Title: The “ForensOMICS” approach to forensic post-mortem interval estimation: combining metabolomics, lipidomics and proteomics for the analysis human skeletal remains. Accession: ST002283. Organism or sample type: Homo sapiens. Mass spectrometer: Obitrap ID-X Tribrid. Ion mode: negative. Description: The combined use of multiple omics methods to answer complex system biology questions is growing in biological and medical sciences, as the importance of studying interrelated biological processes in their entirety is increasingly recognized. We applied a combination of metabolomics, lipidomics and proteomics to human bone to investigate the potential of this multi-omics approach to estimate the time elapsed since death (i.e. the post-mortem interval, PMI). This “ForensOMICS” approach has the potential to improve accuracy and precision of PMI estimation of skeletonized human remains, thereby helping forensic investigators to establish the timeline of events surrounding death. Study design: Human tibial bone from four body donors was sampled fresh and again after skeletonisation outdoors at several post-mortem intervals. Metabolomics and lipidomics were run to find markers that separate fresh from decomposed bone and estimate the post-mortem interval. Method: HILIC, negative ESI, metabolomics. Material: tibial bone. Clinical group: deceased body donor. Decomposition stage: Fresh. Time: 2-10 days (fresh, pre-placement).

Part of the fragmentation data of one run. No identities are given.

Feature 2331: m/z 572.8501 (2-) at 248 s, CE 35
(164.926, 1823) (173.400, 1836) (173.409, 10000) (232.913, 1282)
(406.066, 1315) (427.232, 1335) (436.881, 1381) (480.295, 1693)
(1100.076, 1321) (1117.322, 1641)

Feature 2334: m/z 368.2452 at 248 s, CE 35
(120.847, 1381) (156.998, 1399) (187.134, 1404) (199.044, 2991)
(224.076, 4851) (268.066, 1843) (296.097, 4480) (308.031, 1570)
(324.091, 10000) (366.163, 1460)

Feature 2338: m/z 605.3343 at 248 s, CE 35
(100.933, 10000) (112.985, 3491) (114.143, 2494) (115.920, 7827)
(124.014, 2439) (158.975, 8975) (221.255, 2327) (413.121, 2590)
(522.379, 2852) (528.595, 2345)

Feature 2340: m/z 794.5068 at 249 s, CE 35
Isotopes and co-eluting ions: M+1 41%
(155.874, 828) (189.790, 986) (189.926, 818) (294.350, 866)
(339.762, 858) (373.029, 906) (632.219, 997) (641.987, 1014)
(766.825, 961) (794.507, 10000)

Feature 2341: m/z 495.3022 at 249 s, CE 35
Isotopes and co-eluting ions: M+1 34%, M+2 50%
(81.107, 5278) (147.837, 4934) (148.161, 4536) (157.093, 4385)
(169.032, 4773) (312.873, 4580) (358.382, 4998) (397.709, 5225)
(399.985, 5034) (459.327, 10000)

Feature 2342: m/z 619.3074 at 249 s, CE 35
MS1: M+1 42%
(100.933, 8955) (115.920, 10000) (117.937, 3574) (133.077, 4199)
(137.105, 4360) (158.975, 7964) (166.965, 4399) (573.342, 5127)
(590.779, 4617)

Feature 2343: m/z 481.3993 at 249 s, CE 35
(79.911, 6929) (107.135, 7114) (113.027, 7900) (155.135, 8164)
(265.032, 8052) (269.301, 10000)

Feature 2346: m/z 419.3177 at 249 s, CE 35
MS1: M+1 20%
(64.988, 3228) (89.024, 10000) (121.075, 2551) (264.745, 2876)
(357.283, 4087) (375.274, 3433) (411.166, 2910)

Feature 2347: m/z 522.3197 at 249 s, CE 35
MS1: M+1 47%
(71.831, 1403) (74.837, 1266) (94.488, 1394) (99.335, 1307)
(112.175, 1322) (137.362, 1272) (173.400, 3003) (173.410, 10000)
(215.503, 1376) (377.352, 1516)

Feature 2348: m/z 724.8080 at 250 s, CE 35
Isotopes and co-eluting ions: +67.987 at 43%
(83.993, 6753) (106.128, 6040) (112.985, 10000) (185.883, 5825)
(245.227, 6924) (295.780, 6270) (482.881, 7100) (520.849, 6597)
(651.359, 6079) (696.735, 6973)

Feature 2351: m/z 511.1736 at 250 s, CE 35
(102.956, 7046) (238.931, 2260) (248.961, 2382) (252.319, 2163)
(306.915, 2357) (315.061, 2983) (333.072, 10000) (415.429, 2225)
(465.168, 7935) (501.885, 2333)

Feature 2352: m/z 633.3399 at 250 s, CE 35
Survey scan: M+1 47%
(152.045, 7632) (212.958, 10000) (277.341, 8423) (307.680, 9346)
(478.027, 7466) (529.110, 6841) (543.916, 7646)
